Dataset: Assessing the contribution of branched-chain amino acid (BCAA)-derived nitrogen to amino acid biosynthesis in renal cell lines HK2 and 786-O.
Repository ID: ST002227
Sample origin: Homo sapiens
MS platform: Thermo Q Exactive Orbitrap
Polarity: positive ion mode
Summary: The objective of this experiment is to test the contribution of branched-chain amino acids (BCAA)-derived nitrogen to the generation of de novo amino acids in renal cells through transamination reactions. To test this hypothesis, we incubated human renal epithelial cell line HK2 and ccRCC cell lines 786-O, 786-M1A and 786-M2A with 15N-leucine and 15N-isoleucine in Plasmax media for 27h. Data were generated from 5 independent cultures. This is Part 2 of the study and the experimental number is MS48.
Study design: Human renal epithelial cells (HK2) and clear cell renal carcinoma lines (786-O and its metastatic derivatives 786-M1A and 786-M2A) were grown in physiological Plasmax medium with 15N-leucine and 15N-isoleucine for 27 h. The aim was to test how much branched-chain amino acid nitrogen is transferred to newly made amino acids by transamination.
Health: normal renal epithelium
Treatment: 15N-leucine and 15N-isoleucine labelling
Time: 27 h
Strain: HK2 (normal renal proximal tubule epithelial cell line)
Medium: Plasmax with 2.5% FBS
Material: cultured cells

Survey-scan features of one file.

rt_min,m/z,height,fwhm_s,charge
10.48,519.177,5.6e6,11,1
10.48,118.086,2.7e6,11,1
10.50,331.067,3.8e6,16,1
10.50,615.172,2.0e6,10,-
10.50,346.046,2.0e6,18,-
10.52,308.090,3.3e8,14,1
10.52,309.087,6.1e7,14,-
10.52,106.050,6.7e6,13,1
10.52,179.048,4.0e6,14,1
10.52,233.058,1.5e6,14,-
10.52,616.171,1.4e6,10,1
10.54,330.072,2.1e7,19,1
10.54,150.060,4.6e6,6,-
10.54,311.082,2.8e6,13,1
10.56,131.053,6.0e6,6,-
10.56,190.070,1.6e6,15,-
10.58,131.034,1.6e6,8,-
10.62,148.060,5.0e8,14,1
10.62,130.049,1.3e8,14,1
10.62,149.057,1.2e8,14,1
10.62,131.046,2.8e7,14,1
10.62,102.055,2.0e7,14,1
10.62,103.052,4.7e6,10,1
10.62,85.041,3.0e6,13,-
10.64,84.044,1.3e7,14,1
10.64,171.076,8.0e6,16,1
10.66,148.054,3.7e6,15,-
10.66,148.055,2.8e6,9,-
10.66,83.060,2.0e6,52,-
10.66,172.073,1.8e6,16,-
10.66,124.087,1.4e6,28,-
10.69,148.043,1.6e6,5,-
10.71,664.114,3.1e7,14,1
10.73,332.561,1.6e7,14,2
10.73,542.067,1.6e6,14,1
10.75,212.094,1.1e8,44,1
10.75,216.062,3.1e7,11,1
10.75,194.084,1.2e7,69,1
10.75,123.055,5.3e6,30,1
10.75,131.053,3.2e6,8,-
10.75,116.070,2.6e6,5,-
10.75,162.112,2.3e6,6,-
10.75,198.052,1.9e6,13,1
10.77,238.044,5.4e6,10,1
10.77,227.113,5.2e6,11,1
10.77,427.150,2.7e6,11,1
10.77,473.118,2.0e6,11,1
10.79,110.071,1.6e6,10,1
10.81,361.182,3.2e6,11,1
10.81,100.112,3.0e6,34,-
10.81,449.131,1.5e6,9,1
10.83,102.055,3.5e6,9,-
10.83,84.044,2.8e6,6,-
10.88,111.066,1.4e6,8,1
10.92,190.107,4.6e6,244,1
10.92,158.044,2.1e6,13,-
10.94,134.044,2.6e7,11,1
10.94,135.041,5.7e6,11,1
10.94,198.037,2.9e6,11,1
10.94,88.039,2.4e6,9,-
10.96,176.102,8.5e7,11,1
10.96,113.071,2.6e6,11,1
10.96,114.091,2.3e6,8,-
10.96,116.070,1.4e6,6,-
10.98,159.076,4.9e7,11,1
10.98,198.084,1.2e7,14,1
10.98,124.087,1.5e6,13,-
11.00,245.112,2.7e6,12,1
11.00,214.058,1.4e6,14,1
11.05,114.091,2.3e6,25,-
11.15,250.050,3.4e6,34,-
11.15,184.045,1.4e6,9,-
11.15,156.042,1.4e6,20,-
11.19,100.112,1.5e7,14,-
11.19,186.076,5.5e6,7,-
11.19,123.055,2.7e6,34,-
11.21,146.165,3.6e6,19,-
11.21,445.163,2.7e6,24,1
11.21,395.160,2.6e6,15,1
11.21,184.060,1.9e6,15,-
11.23,417.141,6.4e6,16,-
11.23,389.120,2.6e6,13,1
11.26,184.073,7.4e8,21,1
11.26,206.055,2.4e7,31,1
11.26,367.138,5.3e6,13,1
11.26,185.070,2.8e6,18,-
11.26,124.999,2.0e6,14,-
11.26,284.032,1.9e6,21,-
11.30,184.047,3.2e6,14,-
11.30,101.115,1.6e6,26,-
11.30,184.084,1.6e6,38,-
11.32,111.116,1.5e6,29,-
11.36,184.081,4.3e6,29,-
11.38,100.112,2.0e7,20,-
11.38,184.048,2.2e6,25,-
11.40,184.100,1.6e6,28,-
11.51,146.165,4.5e6,20,1
11.53,234.076,3.6e7,31,1
11.53,489.113,5.4e6,10,1
11.53,216.066,2.5e6,19,-
11.53,203.052,1.6e6,7,-
11.55,183.110,2.1e6,8,-
11.57,399.143,2.2e7,12,-
11.57,400.140,3.8e6,12,-
11.59,161.128,1.7e6,15,1
11.63,186.077,3.1e6,20,-
11.63,204.086,2.1e6,11,1
11.63,367.138,1.9e6,9,1
11.63,185.070,1.5e6,20,-
11.65,262.050,3.1e7,11,1
11.65,608.086,4.7e6,13,1
11.67,212.042,1.1e8,10,1
11.67,132.076,1.5e7,10,1
11.67,234.024,3.7e6,10,1
11.67,216.014,2.7e6,10,-
11.67,395.108,2.1e6,9,1
11.67,290.019,1.9e6,10,-
11.67,423.077,1.9e6,7,1
11.67,395.160,1.6e6,11,1
11.70,340.027,1.4e6,10,-
11.76,104.107,2.0e7,5,-
11.78,250.050,2.6e6,19,1
11.90,104.107,5.9e7,16,1
11.90,105.110,3.3e6,18,1
11.92,335.072,2.6e6,11,1
11.95,146.165,5.3e6,19,1
11.95,156.076,1.6e6,34,-
12.01,104.070,8.9e6,29,-
12.03,131.117,5.2e6,14,1
12.03,114.091,3.6e6,159,1
12.03,263.123,2.0e6,5,1
12.03,132.076,1.6e6,18,-
12.07,308.090,4.6e6,37,1
12.07,142.026,3.5e6,13,1
12.11,428.035,2.3e6,32,-
12.14,223.074,3.2e6,13,1
12.22,265.111,2.3e6,32,1
12.39,144.982,3.8e7,35,1
12.39,104.107,2.3e6,16,-
12.45,405.008,1.8e6,10,-
12.47,239.138,3.8e6,399,1
12.47,584.087,2.4e6,11,1
12.47,422.034,1.5e6,11,-
12.60,100.112,4.1e6,86,-
12.68,618.944,2.5e6,30,-
12.70,618.819,3.5e6,24,-
12.70,618.071,2.4e6,26,-
12.70,707.078,1.8e6,29,-
12.70,706.223,1.5e6,24,-
12.70,707.221,1.5e6,29,-
12.72,618.569,3.4e6,28,2
12.75,618.694,3.5e6,28,1
12.75,618.320,2.5e6,31,-
12.75,618.196,2.1e6,34,-
12.77,618.445,3.2e6,25,-
12.77,706.792,2.0e6,25,1
12.77,706.935,1.9e6,29,-
12.77,706.650,1.5e6,29,1
12.79,617.821,1.6e6,30,-
12.81,277.102,3.0e6,10,1
12.81,242.641,1.4e6,13,2
12.83,617.946,2.3e6,28,-
12.85,305.097,1.3e7,10,1
12.85,148.060,3.6e6,11,1
12.85,306.094,3.2e6,10,1
12.85,706.365,1.5e6,23,-
12.87,327.079,3.3e6,11,1
13.16,710.075,2.2e6,38,-
13.16,710.787,1.5e6,39,-
13.21,709.932,1.8e6,37,-
13.21,710.930,1.5e6,38,-
13.23,508.001,5.3e6,42,1
13.23,710.217,2.0e6,35,1
13.23,710.502,1.9e6,34,-
13.23,710.645,1.9e6,38,-
13.23,710.360,1.7e6,38,-
13.23,709.789,1.6e6,35,-
13.40,203.150,3.5e6,15,1
13.40,139.017,2.3e6,68,-
13.50,132.076,2.3e6,5,-
13.75,137.070,5.5e8,5,-
13.75,138.068,3.5e6,5,-
13.75,139.017,2.2e6,15,-
13.80,137.065,5.5e6,10,-
13.84,137.026,1.7e6,6,-
13.84,137.113,1.6e6,11,-
13.86,138.068,6.5e6,6,-
13.86,137.076,6.3e6,19,-
13.86,137.075,2.9e6,16,-
13.86,137.115,2.3e6,18,-
13.86,137.085,2.3e6,13,1
13.86,369.248,1.7e6,16,-
13.90,137.070,1.0e9,9,1
13.90,189.159,2.6e6,14,1
13.90,139.017,2.2e6,5,-
14.03,137.056,2.7e6,6,-
14.07,139.017,2.4e6,10,-
14.28,139.017,2.6e6,22,-
14.32,133.097,6.2e6,18,1
14.32,116.070,4.1e6,19,-
14.45,161.128,4.7e6,16,1
14.45,144.101,1.4e6,14,1
14.54,136.061,3.1e6,22,-
14.67,139.017,2.6e6,19,-
14.69,234.076,6.8e6,14,1
14.69,322.076,6.6e6,10,1
14.80,246.180,8.8e6,14,1
14.93,111.116,2.1e6,221,-
15.04,139.017,2.7e6,20,-
15.10,89.107,1.8e6,45,-
15.17,139.017,2.8e6,7,-
15.23,147.112,1.1e7,14,1
15.23,130.086,5.1e6,14,1
15.27,139.017,2.8e6,9,-
15.40,139.017,2.7e6,5,-
15.60,175.118,7.5e6,17,1
15.77,139.017,2.9e6,25,-
15.79,89.107,2.2e6,42,-
15.88,139.017,3.0e6,5,-
16.03,139.017,3.2e6,10,-
16.03,89.107,2.3e6,18,1
16.16,218.186,2.3e6,54,-
16.35,146.165,8.0e6,208,1
16.35,114.091,2.6e6,205,-
16.35,89.107,2.3e6,46,-
16.35,97.991,1.4e6,254,-
16.57,329.004,1.2e7,464,-
16.70,139.017,3.0e6,7,-
16.72,331.001,3.6e6,461,-
16.78,111.116,2.4e6,130,-
16.78,135.101,1.4e6,672,-
16.89,327.007,1.2e7,461,-
17.36,202.921,2.1e6,36,-
17.36,212.032,1.6e6,19,1
17.36,268.892,1.5e6,27,-
17.42,128.967,2.0e6,16,-
17.48,296.917,2.2e7,19,1
17.48,380.899,1.4e7,18,1
17.48,208.938,1.2e7,19,1
17.48,486.863,1.1e7,16,1
17.48,716.827,6.4e6,13,1
17.48,694.845,4.2e6,15,1
17.48,610.863,4.1e6,16,1
17.48,358.917,3.2e6,19,-
17.48,442.899,2.1e6,15,-
17.48,398.884,1.6e6,15,-
17.51,128.953,4.4e8,20,1
17.51,234.917,1.2e8,19,1
17.51,274.909,8.6e7,19,1
17.51,168.945,6.8e7,20,1
17.51,318.899,3.7e7,16,1
17.51,380.873,2.1e7,16,1
17.51,402.881,1.9e7,16,1
17.51,446.844,1.4e7,16,1
17.51,424.863,1.4e7,16,1
17.51,252.927,1.3e7,19,1
17.51,464.881,1.1e7,16,1
17.51,526.881,1.0e7,16,1
17.51,548.863,9.6e6,16,1
17.51,632.845,8.9e6,14,1
17.51,570.845,8.5e6,15,1
17.51,486.837,7.6e6,15,-
17.51,552.808,7.1e6,14,1
17.51,654.827,6.5e6,15,1
17.51,508.845,6.4e6,15,1
17.51,314.902,6.1e6,16,1
17.51,358.891,5.7e6,16,1
17.51,592.827,5.2e6,15,1
17.51,530.827,4.4e6,14,1
17.51,676.809,4.4e6,14,1
17.51,614.808,3.9e6,14,-
17.51,636.790,3.9e6,13,1
17.51,309.202,3.6e6,35,1
17.51,738.809,2.9e6,13,1
17.51,354.894,2.5e6,16,-
17.51,592.800,2.4e6,14,-
17.51,698.791,2.4e6,14,1
17.51,720.772,1.4e6,14,1
17.53,340.881,3.5e7,16,1
17.53,212.935,5.5e6,20,-
17.53,420.865,3.2e6,16,-
17.53,658.772,2.8e6,13,1
17.55,128.937,2.1e6,6,-
17.57,130.957,2.9e6,22,-
17.59,78.955,2.0e6,5,-
17.61,128.969,2.0e6,14,-
17.61,128.941,1.3e6,10,-
17.63,462.818,2.9e6,12,-
17.63,568.782,1.7e6,12,-
17.63,670.801,1.6e6,12,-
17.63,524.819,1.6e6,13,-
17.65,356.855,7.5e6,13,1
17.65,396.847,5.3e6,12,1
17.65,542.855,2.7e6,13,1
17.65,480.855,2.4e6,13,1
17.65,440.837,2.4e6,13,-
17.65,502.837,2.3e6,13,1
17.65,648.819,2.1e6,12,1
17.65,586.819,1.8e6,12,1
17.65,502.811,1.6e6,12,-
17.67,250.891,2.6e7,15,1
17.67,290.883,1.8e7,14,1
17.67,334.873,7.9e6,14,1
17.67,396.873,3.0e6,14,1
17.67,564.837,2.0e6,12,1
17.70,184.919,1.6e7,17,1
17.70,312.891,4.2e6,14,-
17.70,418.855,3.4e6,15,1
17.70,228.909,1.9e6,15,-
17.70,412.821,1.8e6,10,-
17.70,111.116,1.5e6,20,-
17.72,144.927,8.1e7,18,1
17.72,306.857,4.4e6,13,1
17.72,268.901,3.1e6,17,-
17.72,224.912,2.4e6,14,-
17.72,372.828,2.4e6,11,-
17.72,94.929,1.9e6,6,-
17.74,266.865,7.6e6,13,1
17.74,350.847,2.5e6,11,1
17.76,160.901,1.7e7,15,1
17.76,200.893,4.3e6,14,-
17.76,78.955,4.0e6,14,-
17.84,325.176,1.7e6,25,1
17.91,250.050,4.8e6,79,1
18.04,111.116,2.3e6,6,-
18.06,104.070,1.5e6,20,-
18.16,139.017,2.2e6,22,-
18.50,139.017,2.3e6,23,-
18.69,139.017,2.7e6,14,-
19.00,139.017,3.2e6,16,1
19.04,111.117,2.8e6,75,-
19.45,111.116,2.6e6,16,-
19.56,139.017,2.8e6,14,-
19.64,111.116,2.5e6,7,-
19.86,111.116,2.7e6,16,-
19.92,139.017,2.8e6,8,-
20.01,139.017,3.0e6,23,-
20.45,97.991,1.6e6,210,-
20.53,139.017,3.0e6,22,-
20.74,137.071,1.6e6,5,-
20.79,139.017,2.9e6,14,-
20.83,234.076,5.9e6,111,1
21.05,111.116,2.7e6,41,-
21.09,212.094,3.2e7,226,1
21.11,194.084,6.5e6,220,-
21.11,139.017,2.5e6,27,-
21.20,111.116,2.9e6,19,-
21.30,276.195,4.0e6,25,1
21.37,310.234,2.0e6,14,1
21.39,288.252,5.3e6,14,1
21.46,316.283,1.6e6,13,1
21.50,388.226,1.5e6,14,1
22.04,139.017,1.8e6,151,-
23.04,100.112,1.4e6,28,-
23.38,100.112,1.4e6,15,-
23.44,83.060,1.4e6,44,-
23.53,228.268,1.7e6,26,1
23.55,83.060,1.4e6,9,-
23.59,100.112,1.5e6,9,-
23.68,100.112,1.4e6,12,-
23.70,83.060,1.4e6,6,-
24.05,83.060,1.6e6,7,-
24.31,83.060,1.5e6,15,-
24.44,100.112,1.6e6,26,-
24.61,100.112,1.7e6,6,-
